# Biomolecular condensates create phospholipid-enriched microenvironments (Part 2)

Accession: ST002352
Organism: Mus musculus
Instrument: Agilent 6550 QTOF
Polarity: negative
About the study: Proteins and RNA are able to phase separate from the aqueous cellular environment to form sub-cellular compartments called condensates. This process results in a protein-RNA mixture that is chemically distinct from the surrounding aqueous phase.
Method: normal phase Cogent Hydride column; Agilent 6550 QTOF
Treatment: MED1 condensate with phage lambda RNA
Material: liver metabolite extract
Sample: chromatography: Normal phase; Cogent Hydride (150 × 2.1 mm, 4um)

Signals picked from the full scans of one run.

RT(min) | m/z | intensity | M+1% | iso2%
11.71 | 188.973 | 5.0e4 | - | -
11.73 | 174.954 | 1.3e5 | - | -
11.78 | 264.906 | 1.0e5 | - | -
11.79 | 262.910 | 1.3e5 | - | -
11.79 | 324.873 | 5.0e4 | - | -
11.81 | 382.843 | 6.8e4 | 31 | 72
11.83 | 242.904 | 8.8e4 | - | -
11.83 | 318.859 | 6.4e4 | - | -
11.85 | 124.967 | 7.3e4 | - | -
11.86 | 320.881 | 1.9e5 | - | -
11.86 | 322.877 | 1.0e5 | 21 | -
11.86 | 318.885 | 9.3e4 | - | -
11.88 | 122.970 | 2.3e6 | - | -
11.88 | 123.969 | 1.1e5 | - | -
11.88 | 300.875 | 4.8e4 | - | -
11.93 | 286.911 | 4.8e4 | - | -
11.94 | 240.908 | 1.6e5 | - | -
11.99 | 238.912 | 9.5e4 | - | -
12.04 | 284.915 | 9.8e4 | - | -
12.47 | 204.943 | 7.0e4 | - | -
12.51 | 115.921 | 5.1e4 | - | -
12.56 | 175.073 | 2.3e5 | - | -
12.56 | 157.062 | 8.6e4 | - | -
12.67 | 203.946 | 5.1e4 | - | -
12.77 | 216.962 | 9.0e4 | - | -
12.79 | 391.009 | 1.3e5 | 24 | -
12.80 | 202.946 | 3.5e5 | - | -
12.82 | 201.950 | 6.6e4 | - | -
12.87 | 289.283 | 5.3e4 | - | -
13.33 | 369.061 | 1.7e5 | - | -
13.35 | 333.040 | 6.4e4 | - | -
13.45 | 351.051 | 2.2e5 | - | -
13.83 | 289.283 | 5.8e4 | - | -
14.19 | 473.035 | 8.7e4 | - | -
14.26 | 289.281 | 5.9e4 | - | -
14.77 | 389.052 | 5.3e4 | - | -
15.47 | 289.283 | 6.3e4 | - | -
15.47 | 491.045 | 5.1e4 | - | -
15.85 | 292.088 | 4.2e6 | 17 | -
15.87 | 262.069 | 7.7e4 | - | -
16.30 | 289.279 | 6.3e4 | - | -
16.31 | 247.094 | 1.4e5 | - | -
16.39 | 294.092 | 6.8e4 | - | -
16.56 | 291.153 | 1.6e6 | - | -
17.16 | 273.073 | 1.1e5 | - | -
17.17 | 315.042 | 4.4e5 | - | -
17.25 | 316.045 | 5.2e4 | - | -
17.70 | 636.086 | 1.4e5 | - | -
17.75 | 343.996 | 9.2e6 | 12 | 2
17.77 | 342.000 | 5.0e5 | 13 | -
18.31 | 289.281 | 5.6e4 | - | -
18.51 | 289.280 | 5.8e4 | - | -
18.71 | 289.287 | 5.7e4 | - | -
18.81 | 335.048 | 8.4e4 | - | -
19.02 | 313.066 | 1.3e5 | - | -
19.09 | 141.017 | 3.6e5 | - | -
19.16 | 108.997 | 1.2e5 | - | -
19.22 | 94.981 | 1.4e5 | - | -
19.24 | 145.039 | 2.2e5 | - | -
19.32 | 289.287 | 5.6e4 | - | -
19.70 | 289.282 | 5.5e4 | - | -
20.10 | 289.280 | 5.5e4 | - | -
20.68 | 289.278 | 5.2e4 | - | -
22.73 | 169.018 | 7.7e4 | - | -
22.84 | 154.949 | 8.8e4 | - | -
22.84 | 259.921 | 6.9e4 | - | -
22.84 | 286.954 | 6.7e4 | - | -
22.86 | 351.915 | 1.5e5 | - | -
22.86 | 352.913 | 1.0e5 | - | -
22.86 | 276.932 | 8.2e4 | - | -
22.86 | 482.887 | 6.3e4 | - | -
22.88 | 439.877 | 1.0e5 | - | -
22.88 | 273.937 | 5.2e4 | - | -
22.91 | 380.907 | 6.0e5 | 30 | -
22.91 | 379.910 | 2.9e5 | - | -
22.91 | 272.937 | 2.5e5 | - | -
22.91 | 440.874 | 2.2e5 | - | -
22.91 | 292.892 | 1.6e5 | - | -
22.91 | 393.925 | 1.3e5 | - | -
22.91 | 335.903 | 1.3e5 | - | -
22.91 | 233.925 | 7.8e4 | - | -
22.91 | 589.854 | 7.4e4 | - | -
22.93 | 336.899 | 5.3e5 | 24 | 17
22.93 | 484.881 | 3.9e5 | - | -
22.93 | 394.922 | 2.8e5 | 28 | -
22.93 | 483.883 | 2.5e5 | - | -
22.93 | 257.925 | 8.6e4 | - | -
22.93 | 692.828 | 6.9e4 | - | -
22.93 | 691.831 | 6.1e4 | - | -
22.94 | 258.922 | 3.4e5 | - | -
22.94 | 544.848 | 8.2e4 | - | -
22.96 | 186.974 | 2.5e5 | - | -
22.96 | 246.941 | 2.0e5 | - | -
22.96 | 588.854 | 1.6e5 | - | -
22.96 | 382.904 | 1.2e5 | - | -
22.96 | 486.878 | 9.4e4 | 29 | -
22.96 | 562.858 | 6.4e4 | 41 | -
22.96 | 271.941 | 5.7e4 | - | -
22.96 | 543.851 | 5.5e4 | - | -
22.96 | 586.860 | 5.0e4 | - | -
22.98 | 350.915 | 5.9e5 | - | -
22.98 | 349.918 | 1.5e5 | - | -
22.98 | 485.880 | 1.5e5 | - | -
22.98 | 364.930 | 1.4e5 | 27 | 19
22.98 | 587.857 | 1.3e5 | - | -
22.98 | 310.903 | 1.0e5 | - | -
22.98 | 362.896 | 6.3e4 | - | -
22.99 | 232.925 | 4.4e5 | - | -
22.99 | 292.946 | 8.4e4 | - | -
22.99 | 497.899 | 7.4e4 | - | -
22.99 | 441.874 | 7.4e4 | - | -
22.99 | 260.919 | 7.3e4 | - | -
22.99 | 454.889 | 6.4e4 | - | -
23.01 | 498.896 | 1.0e5 | - | -
23.01 | 234.923 | 5.9e4 | - | -
23.04 | 172.958 | 3.8e5 | - | -
23.04 | 290.948 | 5.8e4 | - | -
23.04 | 396.919 | 5.3e4 | 24 | -
23.08 | 301.932 | 6.1e4 | - | -
23.13 | 155.002 | 3.2e5 | - | -
23.18 | 408.937 | 6.7e4 | - | -
23.24 | 200.990 | 5.8e4 | - | -
23.39 | 340.001 | 5.1e4 | - | -
23.89 | 424.913 | 4.8e4 | - | -
23.92 | 302.929 | 1.2e5 | - | -
23.97 | 306.103 | 3.7e5 | - | -
23.97 | 212.971 | 5.1e4 | - | -
23.99 | 316.945 | 9.7e4 | - | -
24.07 | 290.100 | 6.4e5 | - | -
24.12 | 305.100 | 3.2e6 | - | -
24.12 | 307.104 | 6.7e4 | - | -
24.83 | 247.094 | 6.8e4 | - | -
24.90 | 292.088 | 1.9e6 | - | -
24.96 | 293.089 | 3.3e5 | 10 | -
25.11 | 138.988 | 7.6e4 | - | -
25.38 | 153.004 | 7.9e4 | - | -
25.89 | 61.988 | 5.5e4 | - | -
26.17 | 313.065 | 6.4e4 | - | -
26.25 | 141.017 | 2.1e5 | 6 | -
26.27 | 307.042 | 6.1e4 | - | -
26.29 | 262.039 | 3.6e5 | - | -
26.29 | 263.035 | 2.6e5 | 8 | 7
26.29 | 261.042 | 2.5e5 | - | -
26.29 | 306.046 | 9.4e4 | - | -
26.29 | 305.050 | 7.9e4 | - | -
26.29 | 260.046 | 7.7e4 | - | -
26.29 | 149.025 | 6.3e4 | - | -
26.30 | 218.032 | 4.7e5 | - | -
26.30 | 219.028 | 3.8e5 | 11 | 9
26.30 | 217.035 | 2.3e5 | - | -
26.30 | 216.039 | 5.9e4 | - | -
26.37 | 145.099 | 9.8e4 | - | -
26.39 | 156.992 | 2.7e6 | 4 | 7
26.39 | 352.945 | 1.2e5 | - | -
26.39 | 243.076 | 9.9e4 | - | -
26.39 | 254.969 | 8.5e4 | - | -
26.39 | 450.922 | 8.0e4 | - | -
26.40 | 366.996 | 6.1e4 | - | -
26.52 | 329.040 | 1.9e5 | 14 | -
